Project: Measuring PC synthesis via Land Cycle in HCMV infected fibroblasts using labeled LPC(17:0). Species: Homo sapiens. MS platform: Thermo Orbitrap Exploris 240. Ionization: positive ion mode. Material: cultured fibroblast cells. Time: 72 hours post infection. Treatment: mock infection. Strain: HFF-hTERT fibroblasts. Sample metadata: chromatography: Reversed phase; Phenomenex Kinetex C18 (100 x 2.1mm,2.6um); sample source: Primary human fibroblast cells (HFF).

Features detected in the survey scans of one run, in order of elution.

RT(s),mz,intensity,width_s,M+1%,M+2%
719,716.6340,2.4e5,4,57,-
719,896.8531,1.3e5,9,-,-
719,907.7149,5.4e4,8,-,-
719,575.5033,4.3e4,28,-,-
720,891.7415,3.6e5,9,62,-
720,800.7279,1.7e5,5,57,-
720,697.5894,1.6e5,4,-,-
720,683.5737,1.2e5,6,44,-
720,692.6339,1.1e5,6,-,-
720,678.6186,9.9e4,5,-,-
720,816.7131,6.6e4,6,-,-
720,725.3658,4.9e4,7,-,-
720,762.7121,1.3e5,6,76,-
720,551.3556,4.3e4,14,-,-
720,646.4734,4.2e4,8,-,-
721,885.7758,1.8e5,8,-,-
721,988.9145,1.6e5,8,-,-
721,929.8345,1.3e5,16,-,-
721,708.6653,1.3e5,5,45,-
721,948.8010,1.1e5,6,95,-
721,947.7293,8.1e4,8,-,-
721,687.5481,8.1e4,5,-,-
721,662.6082,7.5e4,16,-,-
721,882.8290,6.2e4,12,-,-
721,764.6397,5.0e4,11,-,-
721,417.1440,4.2e4,8,-,-
722,736.6968,2.2e5,4,42,-
722,674.5048,8.6e4,15,-,-
722,1032.8945,8.3e4,4,88,-
722,633.5581,7.5e4,8,-,-
722,912.8823,7.1e4,4,-,-
722,435.3218,7.1e4,7,-,-
722,489.4152,6.1e4,37,-,-
722,720.4106,4.8e4,22,-,-
722,573.4398,4.4e4,7,-,-
722,482.4054,4.1e4,9,-,-
722,349.2589,5.5e4,7,-,-
722,634.5610,5.2e4,3,-,-
722,858.7033,4.7e4,3,-,-
722,412.1884,4.6e4,8,-,-
722,702.3998,4.3e4,3,-,-
722,226.9518,4.1e4,8,-,-
723,884.7725,2.8e5,9,-,-
723,895.7149,2.5e5,8,68,33
723,846.7564,2.1e5,6,63,-
723,380.3523,6.0e4,22,-,-
723,467.2211,4.3e4,9,-,-
723,728.6665,4.3e4,12,-,-
724,841.7260,3.9e5,6,79,26
724,936.8012,1.7e5,11,85,-
724,948.7325,7.4e4,7,-,-
724,521.4392,7.2e4,19,-,-
724,396.2285,3.9e4,8,-,-
724,930.7614,8.4e4,9,-,-
725,660.3527,4.3e4,9,-,-
725,1000.9144,4.2e4,6,-,-
725,975.9108,4.5e5,5,66,-
725,924.8015,3.6e5,11,82,-
725,1008.8945,2.4e5,11,94,-
725,548.3579,6.3e4,29,-,-
725,538.1631,5.4e4,23,-,-
725,676.5550,4.9e4,9,-,-
725,439.4621,4.9e4,8,-,-
725,228.2322,4.5e4,15,-,-
725,570.4574,4.1e4,21,-,-
726,1647.4465,1.7e5,4,99,95
726,929.7572,1.1e5,8,-,-
726,1021.8995,1.0e5,11,-,-
726,1020.8942,9.5e4,9,-,-
726,1646.4461,9.1e4,4,-,-
726,1013.9267,5.9e4,12,74,-
726,907.7178,5.0e4,4,-,-
726,766.5811,4.1e4,4,-,-
727,225.0429,5.3e4,18,-,-
727,527.3196,5.2e4,16,-,-
727,908.2580,4.1e4,21,-,-
727,953.9173,4.6e5,7,22,-
727,738.7124,3.7e5,6,51,18
727,654.6185,2.4e5,4,66,-
727,888.7466,7.3e4,6,-,-
727,724.6960,5.9e4,4,-,-
727,721.5892,4.5e4,4,-,-
728,921.7306,1.8e5,9,91,-
728,871.7598,7.2e4,6,-,-
729,973.7449,7.0e4,9,54,-
729,512.2640,4.8e4,24,-,-
729,574.3161,4.6e4,11,-,-
729,236.1727,4.2e4,11,-,-
729,776.7281,2.3e5,10,56,-
729,697.5894,1.4e5,10,68,-
729,935.7317,6.0e4,6,75,-
729,381.2975,4.9e4,11,-,-
729,587.4556,4.7e4,15,-,-
729,526.4311,4.4e4,8,-,-
730,904.8338,4.0e5,8,-,-
730,692.6340,2.0e5,5,52,-
730,366.3731,7.1e4,72,-,-
730,760.5842,6.3e4,9,-,-
730,532.3632,4.9e4,16,-,-
730,537.5351,4.1e4,22,-,-
730,829.7257,3.8e5,6,55,20
730,1001.9260,2.6e5,9,64,-
730,917.7568,2.5e5,11,75,-
730,866.8139,2.3e5,6,-,-
730,870.8269,1.4e5,8,-,-
730,829.8014,1.4e5,3,41,-
730,883.7148,1.3e5,8,77,53
730,913.8943,1.3e5,4,80,-
730,901.7264,1.1e5,9,-,-
730,951.8217,9.5e4,16,-,-
730,295.1903,6.2e4,31,-,-
730,565.5664,5.1e4,49,-,-
730,962.8162,4.2e4,7,-,-
730,933.7312,4.0e4,7,-,-
731,613.1825,9.4e4,20,-,-
731,560.4789,7.5e4,37,-,-
731,470.3683,4.4e4,4,-,-
732,907.2602,5.4e4,19,-,-
732,445.1197,5.7e4,10,-,-
732,554.3475,5.3e4,4,-,-
733,909.7312,8.8e4,9,71,-
734,488.3371,4.8e4,21,-,-
734,1022.9099,1.2e5,8,85,-
734,299.0617,9.7e4,9,-,-
734,1034.9106,7.5e4,11,-,-
734,410.3477,6.1e4,21,-,-
734,503.4135,4.6e4,20,-,-
735,939.9106,4.7e5,6,77,27
735,860.7723,2.2e5,6,48,-
735,923.7332,7.3e4,13,-,-
735,764.7283,6.8e4,9,-,-
735,943.7722,6.1e4,9,93,-
735,1027.9419,4.7e4,4,-,-
735,778.7350,4.7e4,6,-,-
736,950.8169,1.1e5,16,-,-
736,680.6339,7.8e4,6,-,-
736,512.2640,6.0e4,23,-,-
736,897.8638,5.3e4,6,-,-
736,892.8327,3.8e5,6,-,-
736,925.8946,1.2e5,8,56,-
736,221.1172,7.5e4,50,-,-
736,1035.9150,6.6e4,12,-,-
736,898.8667,5.7e4,4,-,-
736,349.2948,4.6e4,17,-,-
737,642.6178,2.0e5,5,45,-
737,939.8208,1.9e5,9,-,-
737,871.7153,1.3e5,6,79,-
737,712.6969,8.5e4,4,57,-
737,685.5902,6.6e4,8,-,-
737,1352.3017,4.2e4,3,-,-
737,1272.1575,1.9e5,4,85,46
737,663.5478,6.8e4,4,-,-
737,1480.3254,5.5e4,4,117,-
737,718.5320,4.3e4,7,-,-
737,924.7335,4.3e4,5,-,-
737,725.3659,4.0e4,11,-,-
737,417.1442,3.9e4,8,-,-
738,931.8500,2.8e5,13,-,-
738,723.6054,6.0e4,3,-,-
739,928.8238,2.7e5,11,-,-
739,938.8168,2.1e5,12,-,-
739,990.9301,1.8e5,6,-,-
739,1016.9460,8.0e4,9,-,-
739,802.7445,7.3e4,4,-,-
739,718.6499,7.0e4,5,65,-
739,906.2594,5.4e4,50,-,-
739,490.3163,4.0e4,8,-,-
739,931.7725,2.0e5,8,84,-
739,279.0932,4.3e4,11,-,-
739,559.4935,4.1e4,55,-,-
739,825.7309,3.9e4,5,-,-
740,1298.1752,7.2e4,4,100,-
740,772.2738,6.4e4,15,-,-
740,1507.3459,4.9e4,4,-,-
740,551.3557,3.9e4,9,-,-
741,898.7351,1.4e5,6,41,-
741,660.6140,5.3e4,33,-,-
741,908.2573,4.7e4,11,-,-
741,905.8719,4.2e4,5,-,-
741,526.4313,4.0e4,4,-,-
741,1015.9422,1.2e5,8,-,-
741,1721.4654,1.2e5,4,116,-
741,617.4658,5.4e4,11,-,-
741,821.7784,4.9e4,6,-,-
741,1720.4658,4.9e4,4,-,-
742,949.7445,1.2e5,7,56,-
742,765.6164,4.5e4,14,-,-
742,1532.3578,1.7e5,4,93,68
742,531.4617,6.5e4,61,-,-
742,966.7334,4.1e4,4,-,-
743,1010.9105,4.6e5,11,-,-
743,710.6811,4.4e5,4,45,-
743,897.7308,2.5e5,6,-,-
743,689.5635,2.1e5,5,54,-
743,695.6455,1.9e5,3,40,-
743,843.7414,1.4e5,6,79,-
743,724.6969,1.4e5,5,70,-
743,843.8175,1.3e5,3,60,-
743,820.7753,1.0e5,8,-,-
743,927.9095,9.3e4,4,61,-
